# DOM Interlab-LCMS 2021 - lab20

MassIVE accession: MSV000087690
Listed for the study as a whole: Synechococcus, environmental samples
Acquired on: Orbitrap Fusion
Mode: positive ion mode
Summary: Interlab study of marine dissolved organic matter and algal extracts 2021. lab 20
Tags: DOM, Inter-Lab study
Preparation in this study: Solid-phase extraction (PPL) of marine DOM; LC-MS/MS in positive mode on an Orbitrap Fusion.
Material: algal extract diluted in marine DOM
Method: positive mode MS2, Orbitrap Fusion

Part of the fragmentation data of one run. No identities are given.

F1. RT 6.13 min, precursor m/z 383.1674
peak_mz | Intensity (%)
175.1102 | 37
189.0890 | 37
203.1048 | 37
217.1203 | 54
221.1158 | 35
227.1043 | 52
231.0996 | 55
231.1356 | 37
241.1199 | 35
245.1150 | 74
249.1096 | 36
255.0990 | 36
259.0950 | 38
259.1306 | 75
263.1252 | 46
273.1099 | 83
273.1457 | 38
277.1417 | 46
287.1252 | 75
287.1618 | 35
291.1198 | 61
301.1043 | 34
305.1357 | 99
309.1292 | 34
315.1205 | 34
319.1147 | 35
319.1505 | 47
323.1450 | 56
333.1303 | 87
337.1599 | 40
347.1451 | 37
351.0310 | 45
351.1398 | 76
365.1553 | 74
365.1918 | 38
383.1633 | 100

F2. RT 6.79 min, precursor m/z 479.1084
peak_mz | Intensity (%)
129.0686 | 5
131.0844 | 9
133.1000 | 6
141.0719 | 3
143.0842 | 7
145.0999 | 7
147.0790 | 3
155.0840 | 3
157.0997 | 8
159.1154 | 7
161.0946 | 4
169.0995 | 6
171.1151 | 7
173.1308 | 6
183.1152 | 5
185.0943 | 4
185.1306 | 3
209.1307 | 3
211.1462 | 9
217.1204 | 3
225.1621 | 3
253.1564 | 4
285.1825 | 6
355.1505 | 3
383.1459 | 3
383.1806 | 3
387.1764 | 3
401.1563 | 4
401.1880 | 3
429.1506 | 4
429.1872 | 4
443.2032 | 4
447.1612 | 5
461.1766 | 5
461.2132 | 5
479.1077 | 100

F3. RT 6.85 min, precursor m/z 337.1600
peak_mz | Intensity (%)
133.0999 | 4
151.0739 | 4
157.0996 | 5
161.0944 | 4
171.1153 | 6
173.0946 | 5
175.1102 | 4
185.0943 | 4
185.1305 | 4
189.0891 | 5
189.1257 | 4
199.1099 | 5
203.1045 | 6
213.1255 | 5
217.0841 | 4
217.1203 | 7
227.1043 | 5
231.0995 | 4
231.1357 | 7
235.1308 | 7
241.1199 | 6
245.1146 | 8
245.1515 | 4
259.1304 | 11
263.1251 | 4
273.0963 | 5
273.1460 | 6
277.1409 | 9
287.1253 | 7
291.1559 | 6
301.1773 | 4
305.1352 | 9
305.1704 | 4
319.1510 | 10
319.1862 | 5
337.1592 | 100

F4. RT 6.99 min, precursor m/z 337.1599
peak_mz | Intensity (%)
145.0995 | 3
157.0997 | 4
159.1153 | 3
161.0945 | 3
171.1153 | 4
173.0943 | 3
175.1102 | 3
185.0945 | 3
185.1308 | 3
189.0891 | 3
189.1254 | 3
199.1098 | 4
203.1049 | 4
213.1255 | 4
217.0843 | 3
217.1202 | 6
227.1046 | 4
231.0993 | 4
231.1360 | 6
241.1197 | 4
245.1152 | 6
245.1516 | 3
259.1304 | 9
263.1262 | 3
269.2280 | 3
273.1469 | 3
277.1047 | 3
277.1407 | 8
287.1248 | 5
291.1564 | 6
301.1408 | 4
301.1761 | 3
305.1353 | 7
319.1512 | 7
319.1864 | 4
337.1588 | 100

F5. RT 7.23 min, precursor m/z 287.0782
peak_mz | Intensity (%)
135.0793 | 4
145.1001 | 3
148.0356 | 3
157.0999 | 5
159.1151 | 3
163.0742 | 3
171.1152 | 4
173.1308 | 6
199.1099 | 4
226.2144 | 100
227.1048 | 6
227.1410 | 6
241.1193 | 3
241.1568 | 4
269.1144 | 4
269.1506 | 6
270.2404 | 12

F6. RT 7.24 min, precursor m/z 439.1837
peak_mz | Intensity (%)
148.0354 | 14
215.1045 | 13
255.1353 | 12
259.1314 | 13
269.1151 | 13
283.1308 | 15
287.1256 | 14
297.1100 | 12
301.1411 | 22
311.1219 | 14
315.1199 | 14
315.1550 | 12
319.1512 | 14
323.1366 | 41
329.1356 | 22
329.1706 | 13
343.1504 | 15
343.1881 | 12
347.1461 | 21
361.1569 | 25
361.1974 | 12
365.1461 | 90
371.1456 | 13
371.1823 | 13
375.1395 | 14
375.1767 | 14
379.1715 | 15
389.1545 | 23
389.1921 | 21
393.1855 | 13
397.1722 | 48
403.1733 | 14
403.2016 | 11
407.1624 | 28
421.1768 | 29
439.1877 | 100

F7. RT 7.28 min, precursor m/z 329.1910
peak_mz | Intensity (%)
149.0949 | 4
159.0787 | 3
163.0738 | 3
173.0946 | 4
177.0894 | 3
183.1152 | 3
187.1098 | 3
191.1048 | 4
195.1151 | 3
197.1304 | 3
199.1097 | 3
209.0941 | 3
209.1306 | 4
219.0999 | 4
223.1096 | 4
223.1459 | 4
225.1252 | 4
227.1047 | 3
229.1201 | 3
230.9927 | 6
237.1254 | 3
241.1199 | 5
241.1566 | 3
251.1042 | 3
251.1405 | 4
255.1354 | 5
259.0237 | 7
269.1146 | 6
269.1509 | 7
283.1315 | 4
283.1670 | 9
288.0812 | 3
297.1461 | 3
311.1258 | 5
311.1615 | 10
329.1907 | 100

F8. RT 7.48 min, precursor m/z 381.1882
peak_mz | Intensity (%)
173.0948 | 15
185.1302 | 14
201.0892 | 15
215.1045 | 19
219.1359 | 15
225.1252 | 15
229.1203 | 22
233.1146 | 14
243.0995 | 18
243.1357 | 26
245.1152 | 15
247.1304 | 16
257.1149 | 17
257.1513 | 20
261.1103 | 15
261.1458 | 19
271.1302 | 21
275.1259 | 16
275.1614 | 19
285.1462 | 23
289.1043 | 17
289.1406 | 34
299.1255 | 14
303.1559 | 35
307.1506 | 15
317.1353 | 16
321.1287 | 14
321.1663 | 23
331.1512 | 28
331.1873 | 15
335.1811 | 17
345.1653 | 15
349.1241 | 17
349.1611 | 37
363.1750 | 26
381.1850 | 100

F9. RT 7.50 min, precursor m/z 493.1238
peak_mz | Intensity (%)
129.0685 | 6
131.0844 | 8
133.0667 | 5
133.0999 | 9
135.0791 | 7
143.0843 | 9
145.0998 | 7
157.0996 | 7
159.1151 | 5
169.0997 | 7
171.1153 | 9
173.0945 | 4
173.1308 | 7
177.0892 | 6
183.1152 | 6
185.0942 | 5
211.1463 | 10
217.1204 | 9
285.1817 | 7
383.1457 | 6
383.1805 | 6
397.1973 | 5
401.1544 | 7
401.1915 | 5
415.1715 | 8
415.2080 | 7
433.1809 | 7
443.1660 | 8
443.2035 | 7
457.1823 | 5
457.2180 | 10
461.1756 | 11
461.2134 | 7
475.1956 | 9
475.2273 | 8
493.1231 | 100

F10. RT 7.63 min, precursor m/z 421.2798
peak_mz | Intensity (%)
133.0998 | 3
142.0251 | 7
245.2240 | 5
262.2504 | 100
280.2608 | 17
288.2871 | 5
289.2904 | 12
343.1505 | 3
343.1871 | 3
360.2261 | 6
378.2373 | 5
386.2416 | 4
389.1546 | 4
389.1915 | 3
403.2083 | 5
403.2686 | 5
421.2830 | 4

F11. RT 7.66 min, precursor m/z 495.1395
peak_mz | Intensity (%)
131.0842 | 5
133.0672 | 7
133.0998 | 7
135.0792 | 3
141.0718 | 4
143.0840 | 4
145.0998 | 9
147.1153 | 3
149.0945 | 3
157.0995 | 5
159.1152 | 8
161.0945 | 4
169.0995 | 4
171.1149 | 6
173.1306 | 5
187.1102 | 5
213.1254 | 3
219.1360 | 3
287.1976 | 10
367.1512 | 4
371.1455 | 3
385.1607 | 5
403.2082 | 3
413.1559 | 4
417.1873 | 5
427.1718 | 3
431.1664 | 4
435.1978 | 3
445.1827 | 7
459.1967 | 4
463.1124 | 3
463.1917 | 8
477.2056 | 6
477.2472 | 3
478.2109 | 4
495.1389 | 100

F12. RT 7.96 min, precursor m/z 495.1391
peak_mz | Intensity (%)
127.0562 | 5
131.0842 | 7
133.1000 | 14
135.0792 | 5
145.0997 | 6
147.0791 | 9
147.1154 | 5
148.0324 | 9
148.0398 | 8
148.0464 | 6
157.0997 | 6
159.1151 | 7
165.0896 | 6
171.1151 | 8
173.1309 | 6
179.1050 | 6
187.0770 | 13
205.1202 | 6
213.1252 | 7
255.1720 | 5
287.1982 | 7
339.1563 | 5
357.1664 | 5
371.1826 | 5
385.1612 | 6
389.1581 | 5
403.1734 | 7
417.1877 | 8
431.1672 | 6
445.1833 | 7
459.1983 | 7
459.2345 | 7
463.1927 | 11
477.2097 | 8
477.2459 | 7
495.1379 | 100
